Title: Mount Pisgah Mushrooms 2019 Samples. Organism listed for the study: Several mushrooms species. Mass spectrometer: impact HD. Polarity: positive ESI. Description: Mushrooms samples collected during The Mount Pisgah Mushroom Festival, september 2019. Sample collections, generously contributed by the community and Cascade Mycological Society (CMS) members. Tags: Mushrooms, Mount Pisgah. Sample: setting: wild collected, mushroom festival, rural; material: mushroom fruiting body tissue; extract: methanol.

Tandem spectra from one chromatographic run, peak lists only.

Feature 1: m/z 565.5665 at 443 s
above 20% of base peak	282.268; 283.271; 299.295; 310.300; 311.305; 327.328
5-20%	281.283; 300.298; 309.315; 328.331; 565.562

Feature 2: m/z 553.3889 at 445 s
above 20% of base peak	313.171; 314.173; 550.622; 551.356; 551.630; 553.386
5-20%	105.043; 176.045; 184.961; 251.110; 263.185; 312.160; 315.175
below 5%	184.868; 193.068; 253.126; 284.806; 475.302

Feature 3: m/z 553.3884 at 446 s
above 20% of base peak	313.170; 550.626; 551.352; 551.633; 553.386
5-20%	176.047; 263.186; 283.269; 312.166; 314.174; 437.227
below 5%	162.027; 262.242

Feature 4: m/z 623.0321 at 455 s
above 20% of base peak	393.964; 455.982; 477.986; 540.005; 558.013; 623.034
5-20%	125.968; 267.929; 290.917; 311.937; 331.943; 351.950; 395.959; 413.972; 415.966; 475.989; 541.011
below 5%	269.926; 289.933; 353.946; 457.983; 621.422

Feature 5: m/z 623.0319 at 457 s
above 20% of base peak	393.964; 475.990; 477.986; 540.005; 558.014; 623.032
5-20%	287.938; 289.935; 331.945; 351.953; 413.968; 415.968; 455.981; 457.984; 541.002
below 5%	274.920; 333.941; 478.983

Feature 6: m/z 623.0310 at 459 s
above 20% of base peak	393.965; 475.992; 477.985; 540.005; 558.014; 623.031
5-20%	125.968; 269.923; 289.933; 329.949; 331.948; 333.943; 351.952; 391.968; 395.964; 413.972; 415.968; 455.984; 457.983; 541.011; 559.019; 620.448

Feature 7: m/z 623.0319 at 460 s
above 20% of base peak	393.968; 415.970; 475.992; 477.985; 540.004; 558.016; 623.033
5-20%	269.926; 289.932; 292.914; 331.949; 351.957; 352.937; 391.968; 395.959; 413.969; 455.982; 457.978; 541.008; 542.004
below 5%	162.030; 311.938

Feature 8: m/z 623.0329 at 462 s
above 20% of base peak	477.984; 540.004; 558.015; 623.032
5-20%	269.924; 289.934; 311.933; 331.945; 393.967; 395.956; 413.971; 415.963; 455.982; 475.990; 541.005; 620.440
below 5%	274.922; 351.950; 352.940; 353.948; 457.976; 478.982

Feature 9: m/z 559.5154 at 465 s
above 20% of base peak	557.439; 559.516
5-20%	80.920; 86.067; 162.031; 176.047; 184.962; 557.496
below 5%	242.923

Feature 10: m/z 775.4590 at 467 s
above 20% of base peak	775.456
5-20%	772.498
below 5%	101.045; 148.969; 339.130; 429.202; 433.189; 438.197; 771.487; 773.547

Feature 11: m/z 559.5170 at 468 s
above 20% of base peak	559.518
5-20%	162.029; 176.050; 557.434; 557.495
below 5%	105.042; 123.020; 153.032; 184.959; 204.043; 267.111; 365.198

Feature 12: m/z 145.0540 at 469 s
above 20% of base peak	121.942; 128.026; 129.022
5-20%	62.901; 64.896; 86.036; 101.014; 103.931; 119.024; 131.939; 145.054

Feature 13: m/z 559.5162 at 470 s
above 20% of base peak	559.514
5-20%	176.047; 557.436; 557.477
below 5%	162.029; 176.010; 184.963; 419.167

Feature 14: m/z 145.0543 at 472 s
above 20% of base peak	128.026; 145.055
5-20%	62.899; 77.008; 101.012; 105.020; 121.942; 123.941; 129.022; 131.937
below 5%	105.928; 133.936; 143.056

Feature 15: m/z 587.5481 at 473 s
above 20% of base peak	587.547
below 5%	160.015; 162.028; 176.050; 183.045; 341.196; 351.182; 474.245; 585.444; 585.494; 585.546

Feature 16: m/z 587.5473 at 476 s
above 20% of base peak	587.548
5-20%	176.048; 184.960; 585.422
below 5%	184.868; 192.992; 459.321

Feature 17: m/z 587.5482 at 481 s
above 20% of base peak	587.548
5-20%	176.047; 184.961; 192.994; 585.446
below 5%	321.195; 457.302; 585.335; 585.510

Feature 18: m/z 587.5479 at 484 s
above 20% of base peak	587.548
5-20%	176.045
below 5%	107.939; 121.076; 133.998; 162.029; 184.965; 204.041; 237.091; 343.214; 345.074; 585.540

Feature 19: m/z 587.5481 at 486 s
above 20% of base peak	587.548
5-20%	184.961
below 5%	176.048; 192.990; 374.185; 377.175; 437.194; 459.316

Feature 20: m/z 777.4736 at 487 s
above 20% of base peak	777.473
5-20%	162.030; 184.054; 431.208; 731.417; 775.466
below 5%	176.053; 709.452; 739.432

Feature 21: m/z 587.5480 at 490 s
above 20% of base peak	587.547
5-20%	184.960; 585.444
below 5%	133.997; 162.031; 164.993; 172.020; 176.049; 437.187; 585.271

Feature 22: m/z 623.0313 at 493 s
above 20% of base peak	393.965; 477.985; 540.003; 558.014; 623.032
5-20%	162.032; 162.979; 176.047; 184.962; 331.945; 351.950; 353.947; 395.961; 413.975; 415.967; 455.980; 475.990; 478.986; 541.012
below 5%	125.968; 133.993; 394.962

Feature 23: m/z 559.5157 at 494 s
above 20% of base peak	559.516
5-20%	162.031; 176.046; 184.961; 192.992; 557.441
below 5%	123.018; 132.081; 231.050; 338.008; 346.958; 404.940

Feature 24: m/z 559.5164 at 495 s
above 20% of base peak	559.515
5-20%	133.997; 162.034; 176.013; 176.047; 184.961; 557.440
below 5%	177.049; 192.991; 195.084; 218.058; 237.097; 324.033; 347.215; 557.305

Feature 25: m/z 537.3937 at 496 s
above 20% of base peak	282.267; 537.392
5-20%	162.030; 176.046; 184.869; 299.298
below 5%	148.012; 184.958; 205.061; 223.084; 281.283; 363.787; 381.795; 499.277; 534.352; 535.320

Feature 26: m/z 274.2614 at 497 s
above 20% of base peak	256.249; 274.261
5-20%	88.048; 91.028; 106.060; 155.063; 161.018; 178.058; 179.069; 231.123; 254.233

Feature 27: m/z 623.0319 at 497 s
above 20% of base peak	477.986; 540.005; 623.032
5-20%	133.996; 176.046; 184.961; 292.909; 331.946; 351.953; 353.948; 393.965; 413.969; 415.961; 455.986; 457.984; 475.987; 476.996; 478.983; 539.961; 541.007; 558.015; 621.416

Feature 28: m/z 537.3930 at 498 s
above 20% of base peak	537.392
5-20%	133.993; 162.031; 176.047; 184.960; 282.268; 283.271
below 5%	160.997; 192.989; 193.068; 204.043; 226.951; 281.284; 295.099; 295.143; 315.173; 341.192; 351.134; 363.780; 377.201; 499.276

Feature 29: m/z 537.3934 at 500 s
above 20% of base peak	537.394
5-20%	184.961; 282.267
below 5%	133.995; 162.030; 167.985; 176.047; 186.886; 192.993; 209.065; 210.032; 256.251; 281.281; 283.275; 299.294; 300.296; 312.285; 363.166; 363.776; 369.195; 499.277; 535.355

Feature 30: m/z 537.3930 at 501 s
above 20% of base peak	537.392
5-20%	282.269
below 5%	133.996; 162.031; 176.048; 184.961; 191.009; 252.956; 281.283; 283.272; 299.298; 341.199; 346.957; 369.199; 408.781; 535.336; 535.374

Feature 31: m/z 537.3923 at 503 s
above 20% of base peak	176.046; 184.962; 537.393
5-20%	133.993; 162.030; 192.990; 203.011; 256.262; 281.280; 282.266; 283.268; 299.296; 341.199
below 5%	134.979; 185.965; 237.093; 264.088; 295.139; 339.182; 363.788; 408.783; 535.343

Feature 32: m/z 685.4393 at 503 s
above 20% of base peak	683.434; 685.439
5-20%	176.046
below 5%	133.996; 162.029; 329.143; 346.966; 360.073; 503.883; 683.341; 683.630

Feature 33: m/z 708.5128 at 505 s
above 20% of base peak	495.262; 496.270; 551.325; 552.329; 607.391; 608.395; 663.456; 664.458
5-20%	162.030; 176.047; 184.962; 439.194; 440.200; 497.266; 609.398; 665.457
below 5%	705.508

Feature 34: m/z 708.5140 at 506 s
above 20% of base peak	495.263; 496.266; 551.327; 552.328; 607.389; 608.394; 663.453; 664.459
5-20%	439.199; 553.332; 609.391; 665.460
below 5%	184.959

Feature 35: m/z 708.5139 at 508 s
above 20% of base peak	495.264; 496.265; 551.328; 552.331; 607.391; 608.397; 663.455; 664.459
5-20%	439.196; 553.336; 609.395; 665.455
below 5%	497.270; 705.502

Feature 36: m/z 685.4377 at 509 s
above 20% of base peak	685.437
below 5%	683.437

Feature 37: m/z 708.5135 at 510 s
above 20% of base peak	495.264; 496.266; 551.326; 552.332; 607.391; 608.394; 663.455; 664.457
5-20%	439.198; 553.330; 609.393; 665.462

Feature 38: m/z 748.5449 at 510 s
above 20% of base peak	86.068; 663.456
5-20%	87.071; 176.046; 192.991; 495.262; 551.327; 607.391; 664.468; 685.435; 686.437; 748.538
below 5%	313.124; 496.275; 552.332; 608.386; 687.434

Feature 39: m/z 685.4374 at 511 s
above 20% of base peak	685.437
below 5%	683.436

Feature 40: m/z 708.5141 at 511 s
above 20% of base peak	495.263; 496.266; 551.327; 552.330; 607.390; 608.394; 663.455; 664.457
5-20%	439.198; 497.273; 553.334; 609.395; 665.463

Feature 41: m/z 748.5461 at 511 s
above 20% of base peak	86.068
5-20%	176.048; 495.262; 496.261; 551.327; 607.393; 608.393; 663.453; 664.466; 685.446; 686.445
below 5%	745.450; 746.468

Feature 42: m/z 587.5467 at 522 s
above 20% of base peak	587.546
5-20%	176.048; 184.962; 192.990; 283.269
below 5%	148.019; 162.028; 177.045; 179.011; 281.282; 284.284; 301.307; 343.138; 437.189; 539.535; 585.403

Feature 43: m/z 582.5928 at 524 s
above 20% of base peak	281.284; 282.268; 283.273; 299.294
5-20%	176.047; 300.297; 537.531; 538.539
below 5%	184.961

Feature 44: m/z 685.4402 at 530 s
above 20% of base peak	683.434; 685.437
5-20%	176.046; 184.961
below 5%	133.994; 160.018; 162.029; 174.987; 192.993; 351.145; 385.032; 656.103; 683.522

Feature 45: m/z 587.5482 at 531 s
above 20% of base peak	587.547
5-20%	162.032; 176.048; 184.961
below 5%	132.964; 133.997; 158.943; 162.981; 172.024; 176.011; 191.012; 192.991; 252.955; 341.193; 383.097; 459.320; 584.291; 585.465; 585.526

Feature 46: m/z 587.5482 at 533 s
above 20% of base peak	587.548
5-20%	162.029; 176.047; 184.963; 192.986; 585.461
below 5%	90.950; 132.963; 133.993; 134.980; 175.013; 217.063; 226.936; 252.956; 253.091; 270.945; 361.158; 437.184; 459.315; 585.527

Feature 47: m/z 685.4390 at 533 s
above 20% of base peak	683.434; 685.438
5-20%	162.030; 176.046; 177.055; 184.964; 437.184
below 5%	135.001; 191.011; 192.990; 287.078; 293.157; 321.955; 338.045; 341.192; 362.961; 683.326; 683.377; 683.632

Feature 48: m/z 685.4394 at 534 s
above 20% of base peak	176.046; 683.435; 685.439
5-20%	683.373; 683.633
below 5%	123.018; 223.078; 226.936; 315.120; 337.115; 619.527; 682.604; 683.326; 683.552

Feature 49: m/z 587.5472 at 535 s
above 20% of base peak	587.547
5-20%	162.032; 176.047; 184.962; 192.989
below 5%	133.991; 161.995; 202.033; 295.199; 338.046; 346.964; 459.321; 585.531

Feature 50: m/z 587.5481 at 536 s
above 20% of base peak	587.547
5-20%	162.031; 176.048; 184.962
below 5%	133.998; 158.942; 176.009; 202.026; 283.269; 291.216; 338.047; 346.956; 478.319; 585.451; 585.525

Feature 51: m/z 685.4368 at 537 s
above 20% of base peak	683.433; 685.438
5-20%	133.995; 158.943; 162.030; 176.047; 184.960; 192.990; 437.184; 627.564; 683.326; 683.629
below 5%	175.018; 210.037; 216.042; 226.943; 333.126

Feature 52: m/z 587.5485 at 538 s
above 20% of base peak	587.547
5-20%	133.995; 162.029; 176.046; 184.962
below 5%	137.033; 184.868; 192.990; 200.936; 200.961; 216.909; 230.022; 245.067; 283.275; 329.152; 355.165; 368.118; 459.312; 585.283

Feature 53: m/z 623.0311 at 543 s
above 20% of base peak	475.992; 477.986; 540.003; 558.017; 623.032
5-20%	158.943; 176.045; 226.937; 269.925; 274.917; 289.934; 290.920; 331.947; 351.955; 393.963; 413.969; 415.967; 455.979; 541.002; 620.441; 621.423
below 5%	396.940

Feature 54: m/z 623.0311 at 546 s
above 20% of base peak	413.972; 477.988; 540.005; 558.021; 623.032
5-20%	162.030; 176.047; 184.961; 291.928; 331.945; 351.952; 393.963; 415.962; 455.984; 457.982; 475.993; 541.003; 559.019
below 5%	289.930; 352.929; 373.960; 621.410

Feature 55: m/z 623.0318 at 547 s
above 20% of base peak	477.985; 540.003; 558.018; 623.029
5-20%	176.048; 289.932; 331.945; 351.954; 393.964; 413.971; 415.968; 455.981; 457.983; 475.990; 541.001
below 5%	184.961; 226.937; 247.917; 291.926; 333.936; 349.952; 395.954

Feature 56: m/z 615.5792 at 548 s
above 20% of base peak	615.581
5-20%	162.032; 176.047
below 5%	80.918; 133.997; 184.964; 210.035; 216.909; 226.939; 613.323; 613.366

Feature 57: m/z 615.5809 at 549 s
above 20% of base peak	615.581
5-20%	158.943; 162.029; 176.046
below 5%	133.992; 163.039; 184.964; 205.035; 216.913; 226.937; 242.924; 252.955; 324.033; 501.186; 613.337

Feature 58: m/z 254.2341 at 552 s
above 20% of base peak	212.220
5-20%	69.040; 83.055; 95.057; 97.073; 123.090; 128.123; 156.153; 184.963; 211.208; 213.226; 254.232
below 5%	252.216

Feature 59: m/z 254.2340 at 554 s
above 20% of base peak	212.222
5-20%	69.040; 109.077; 111.091; 123.094; 142.136; 213.222; 254.235
below 5%	83.054; 112.090; 172.067; 184.962; 210.205; 211.209; 252.217

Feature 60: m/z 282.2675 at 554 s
above 20% of base peak	240.253; 282.266
5-20%	95.059; 97.073; 123.093; 238.236; 241.255
below 5%	81.041; 84.050; 137.111; 280.145

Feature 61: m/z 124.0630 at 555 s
above 20% of base peak	83.031; 107.035; 124.063
5-20%	80.019; 103.027; 106.038; 121.063; 122.073

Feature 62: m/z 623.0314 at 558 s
above 20% of base peak	477.983; 540.003; 558.017; 623.031
5-20%	331.941; 351.951; 393.966; 413.971; 415.967; 455.984; 457.980; 475.992; 541.002
below 5%	269.923; 289.931; 292.911

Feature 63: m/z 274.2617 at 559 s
above 20% of base peak	256.249; 274.262
5-20%	102.064; 106.061
below 5%	91.027; 230.234
